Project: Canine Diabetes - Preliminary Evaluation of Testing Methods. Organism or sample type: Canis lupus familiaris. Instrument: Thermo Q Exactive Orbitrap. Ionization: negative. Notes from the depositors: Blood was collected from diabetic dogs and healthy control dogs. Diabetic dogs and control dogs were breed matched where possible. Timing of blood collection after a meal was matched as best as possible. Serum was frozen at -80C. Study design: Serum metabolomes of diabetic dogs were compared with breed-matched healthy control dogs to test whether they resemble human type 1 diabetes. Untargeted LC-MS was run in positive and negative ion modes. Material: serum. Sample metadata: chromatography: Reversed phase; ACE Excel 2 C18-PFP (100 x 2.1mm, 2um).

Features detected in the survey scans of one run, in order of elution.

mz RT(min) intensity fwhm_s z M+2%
329.249 16.47 3.9e4 4 - -
194.974 16.47 3.5e4 16 - -
883.626 16.51 3.7e4 32 - -
118.992 16.52 5.4e4 419 - -
768.547 16.52 3.5e4 15 - -
92.025 16.54 2.8e5 9 - -
775.598 16.58 5.0e4 39 - -
766.539 16.59 1.9e5 28 1 -
876.577 16.59 6.3e4 40 - -
538.127 16.59 4.0e4 37 - -
134.072 16.62 3.7e4 4 - -
116.795 16.63 6.7e4 4 - -
922.491 16.65 1.1e5 37 - -
906.617 16.65 6.2e4 8 1 25
286.841 16.66 8.4e4 43 - -
91.030 16.66 6.3e4 7 - -
877.579 16.67 3.6e4 39 - -
313.078 16.69 3.9e5 5 1 17
655.159 16.69 1.2e5 3 1 43
923.494 16.69 6.8e4 37 - -
196.922 16.69 4.8e4 45 - -
240.060 16.69 3.8e4 15 - -
91.022 16.69 3.4e4 6 - -
918.549 16.70 6.1e4 36 1 -
332.846 16.71 3.6e4 37 - -
856.603 16.78 1.3e5 38 - -
104.929 16.78 1.0e5 45 - -
748.524 16.78 3.9e4 13 - -
340.859 16.78 3.6e4 33 - -
218.853 16.79 3.6e5 46 - -
91.030 16.79 7.9e4 9 - -
210.821 16.79 4.5e4 40 - -
219.854 16.79 4.3e4 38 - -
150.998 16.79 3.6e4 26 - -
112.999 16.81 1.1e5 10 - -
122.000 16.81 1.0e5 38 - -
155.874 16.81 3.9e4 15 - -
144.032 16.81 3.3e4 8 - -
762.508 16.83 8.3e4 11 1 -
774.530 16.83 3.8e4 26 - -
144.992 16.83 3.7e4 30 - -
116.895 16.85 1.4e5 27 - -
208.825 16.85 6.8e4 45 - -
116.795 16.85 6.6e4 13 - -
201.906 16.85 5.1e4 111 - -
311.169 16.85 4.1e4 10 - -
83.930 16.85 4.1e4 46 - -
806.583 16.85 3.3e4 16 - -
142.929 16.86 3.5e5 194 - -
99.925 16.86 3.1e5 31 - -
174.887 16.86 2.3e5 127 - -
637.432 16.86 1.1e5 7 1 8
197.963 16.86 4.7e4 14 - -
93.020 16.86 4.3e4 5 - -
176.859 16.86 3.9e4 44 - -
128.929 16.86 3.8e4 30 - -
195.811 16.86 3.7e4 22 - -
141.924 16.87 2.3e5 113 1 -
832.605 16.87 1.9e5 180 - -
138.891 16.87 1.2e5 89 - -
171.831 16.87 9.3e4 23 - -
119.947 16.87 7.8e4 21 - -
882.623 16.87 7.6e4 39 - -
926.520 16.87 4.5e4 38 - -
553.132 16.87 4.5e4 26 1 25
166.836 16.87 3.3e4 10 - -
854.591 16.89 3.9e5 38 1 -
169.834 16.89 1.9e5 23 - -
92.007 16.89 1.7e5 170 - -
167.837 16.89 1.5e5 23 - -
176.884 16.89 8.8e4 26 - -
197.808 16.89 5.1e4 25 - -
172.871 16.89 3.8e4 14 - -
178.815 16.89 3.7e4 9 - -
223.028 16.89 3.4e4 3 - -
162.982 16.90 1.3e5 84 - -
182.989 16.90 6.5e4 51 - -
159.939 16.91 2.5e5 29 - -
220.849 16.91 1.2e5 45 - -
117.060 16.91 8.7e4 14 - -
178.842 16.91 7.1e4 25 - -
128.881 16.91 6.6e4 21 - -
158.941 16.91 5.6e4 22 - -
792.532 16.91 4.7e4 18 - -
150.934 16.91 3.6e4 43 - -
163.897 16.93 1.0e5 35 - -
182.900 16.93 9.1e4 30 - -
213.015 16.93 7.9e4 33 - -
184.897 16.93 6.8e4 26 - -
162.843 16.93 4.6e4 16 - -
141.067 16.93 4.3e4 26 - -
164.839 16.94 5.8e4 18 - -
212.979 16.94 5.1e4 22 - -
130.878 16.94 4.9e4 17 - -
264.859 16.94 4.2e4 43 - -
137.986 16.94 4.2e4 52 - -
136.863 16.95 4.7e5 31 - -
262.911 16.95 6.2e4 46 - -
100.004 16.95 4.1e4 17 - -
195.906 16.95 4.1e4 30 - -
148.939 16.97 8.8e4 45 - -
119.908 16.97 7.9e4 36 - -
838.602 16.97 6.7e4 22 - -
150.916 16.97 5.3e4 46 - -
168.989 16.97 5.0e4 27 - -
180.840 16.97 4.1e4 22 - -
170.944 16.97 4.0e4 14 - -
848.544 16.98 1.9e5 7 - -
805.578 16.98 1.1e5 17 - -
176.843 16.98 6.8e4 26 - -
140.887 16.98 3.8e4 25 - -
165.041 17.01 3.5e5 4 - -
163.063 17.01 3.4e5 3 - -
186.078 17.01 3.3e5 4 - -
148.063 17.01 1.9e5 4 - -
160.027 17.01 1.6e5 3 - -
126.031 17.01 1.6e5 3 - -
179.057 17.01 8.9e4 3 - -
144.032 17.02 4.9e5 4 - -
158.060 17.02 4.5e5 3 - -
173.047 17.02 4.5e5 3 - -
169.040 17.02 4.5e5 3 - -
156.045 17.02 4.4e5 3 - -
109.041 17.02 4.4e5 5 - -
196.063 17.02 4.1e5 3 - -
129.021 17.02 3.8e5 6 - -
171.067 17.02 3.7e5 5 - -
180.032 17.02 3.6e5 3 - -
183.055 17.02 3.6e5 3 - -
148.052 17.02 3.5e5 3 - -
121.041 17.02 3.3e5 4 - -
194.047 17.02 3.1e5 3 - -
80.025 17.02 3.1e5 3 - -
171.031 17.02 2.9e5 3 - -
166.016 17.02 2.9e5 3 - -
111.020 17.02 2.9e5 8 - -
183.067 17.02 2.7e5 3 - -
93.020 17.02 2.5e5 5 - -
185.047 17.02 2.4e5 3 - -
160.052 17.02 2.4e5 3 - -
97.040 17.02 2.1e5 4 - -
82.041 17.02 2.0e5 5 - -
140.013 17.02 1.8e5 3 - -
159.043 17.02 1.7e5 3 - -
164.047 17.02 1.7e5 3 - -
153.021 17.02 1.7e5 5 - -
156.020 17.02 1.7e5 3 - -
183.031 17.02 1.6e5 3 - -
105.009 17.02 1.6e5 3 - -
96.009 17.02 1.5e5 5 - -
148.015 17.02 1.5e5 3 - -
172.040 17.02 1.5e5 3 - -
192.032 17.02 1.4e5 3 - -
169.028 17.02 1.4e5 3 - -
187.062 17.02 1.3e5 3 - -
198.042 17.02 1.3e5 2 - -
223.074 17.02 1.3e5 3 - -
172.052 17.02 1.3e5 3 - -
181.040 17.02 1.2e5 3 - -
77.014 17.02 1.2e5 6 - -
207.043 17.02 1.2e5 3 - -
169.016 17.02 1.2e5 5 - -
221.058 17.02 1.2e5 3 - -
113.036 17.02 1.1e5 10 - -
162.031 17.02 1.1e5 3 - -
174.031 17.02 9.6e4 3 - -
181.027 17.02 9.5e4 3 - -
170.024 17.02 9.4e4 3 - -
212.058 17.02 8.9e4 2 - -
197.071 17.02 8.3e4 3 - -
189.042 17.02 8.0e4 3 - -
160.015 17.02 7.5e4 3 - -
196.025 17.02 7.5e4 32 - -
185.035 17.02 7.3e4 3 - -
76.006 17.02 7.2e4 4 - -
179.024 17.02 7.1e4 3 - -
175.026 17.02 6.9e4 3 - -
98.024 17.02 6.9e4 14 - -
163.039 17.02 6.6e4 3 - -
194.035 17.02 6.5e4 3 - -
149.023 17.02 6.4e4 3 - -
193.027 17.02 6.4e4 2 - -
199.063 17.02 6.3e4 3 - -
186.055 17.02 6.1e4 3 - -
109.016 17.02 6.0e4 3 - -
173.083 17.02 6.0e4 4 - -
235.074 17.02 5.7e4 2 - -
96.020 17.02 5.5e4 8 - -
188.034 17.02 4.9e4 3 - -
233.058 17.02 4.8e4 2 - -
185.083 17.02 4.8e4 3 - -
199.050 17.02 4.7e4 3 - -
222.066 17.02 4.7e4 3 - -
210.042 17.02 4.6e4 3 - -
193.943 17.02 4.6e4 3 - -
236.069 17.02 4.4e4 3 - -
170.011 17.02 4.2e4 3 - -
209.047 17.02 3.8e4 3 - -
211.063 17.02 3.7e4 3 - -
174.067 17.02 3.3e4 3 - -
181.052 17.04 4.9e5 3 - -
109.004 17.04 4.7e5 5 1 -
88.006 17.04 4.6e5 3 - -
154.041 17.04 4.2e5 3 - -
123.020 17.04 4.1e5 8 - -
121.004 17.04 4.0e5 5 1 -
79.017 17.04 3.8e5 5 - -
156.057 17.04 3.3e5 3 - -
165.021 17.04 3.1e5 4 - -
125.036 17.04 3.0e5 7 - -
105.046 17.04 2.5e5 5 - -
78.022 17.04 2.5e5 3 - -
135.020 17.04 2.1e5 5 - -
179.036 17.04 2.0e5 3 - -
208.063 17.04 2.0e5 3 - -
170.036 17.04 1.9e5 3 - -
153.033 17.04 1.8e5 3 - -
126.010 17.04 1.7e5 3 - -
166.041 17.04 1.5e5 3 - -
206.047 17.04 1.5e5 3 - -
170.060 17.04 1.4e5 3 - -
193.039 17.04 1.3e5 3 - -
195.055 17.04 1.1e5 3 - -
138.010 17.04 1.1e5 4 - -
197.047 17.04 1.1e5 3 - -
193.052 17.04 1.1e5 3 - -
182.060 17.04 1.1e5 3 - -
168.056 17.04 1.1e5 3 - -
195.067 17.04 9.8e4 3 - -
210.078 17.04 9.6e4 3 - -
167.939 17.04 9.5e4 3 - -
149.036 17.04 8.8e4 5 - -
101.014 17.04 8.5e4 3 - -
164.026 17.04 8.2e4 3 - -
152.013 17.04 8.0e4 3 - -
148.945 17.04 7.6e4 4 - -
178.029 17.04 7.0e4 3 - -
176.046 17.04 6.9e4 5 - -
212.937 17.04 6.9e4 3 - -
208.050 17.04 5.6e4 3 - -
209.070 17.04 5.1e4 3 - -
178.062 17.04 4.7e4 3 - -
192.044 17.04 4.6e4 3 - -
203.058 17.04 3.8e4 4 - -
172.075 17.04 3.8e4 4 - -
102.022 17.05 4.2e5 5 - -
96.033 17.05 3.5e5 6 1 -
152.939 17.05 1.5e5 4 - -
108.949 17.05 9.9e4 4 - -
171.934 17.05 9.7e4 5 - -
139.030 17.05 9.0e4 4 - -
112.007 17.05 8.3e4 4 - -
137.014 17.05 4.1e4 4 - -
151.017 17.05 3.3e4 3 - -
97.004 17.06 3.0e5 7 1 -
136.028 17.06 6.5e4 7 - -
110.012 17.06 5.2e4 6 - -
124.944 17.07 4.1e4 9 - -
85.004 17.08 3.5e5 8 - -
162.982 17.08 3.9e4 13 - -
87.020 17.10 1.4e5 7 - -
82.971 17.10 1.1e5 6 - -
83.001 17.10 6.3e4 9 - -
112.015 17.11 9.9e4 7 - -
82.029 17.11 8.9e4 11 - -
78.918 17.11 7.9e4 8 - -
115.051 17.13 6.3e4 10 - -
82.971 17.14 1.1e5 5 - -
80.974 17.16 2.6e5 11 - -
83.996 17.20 9.2e4 13 - -
83.996 17.34 8.3e4 2 - -
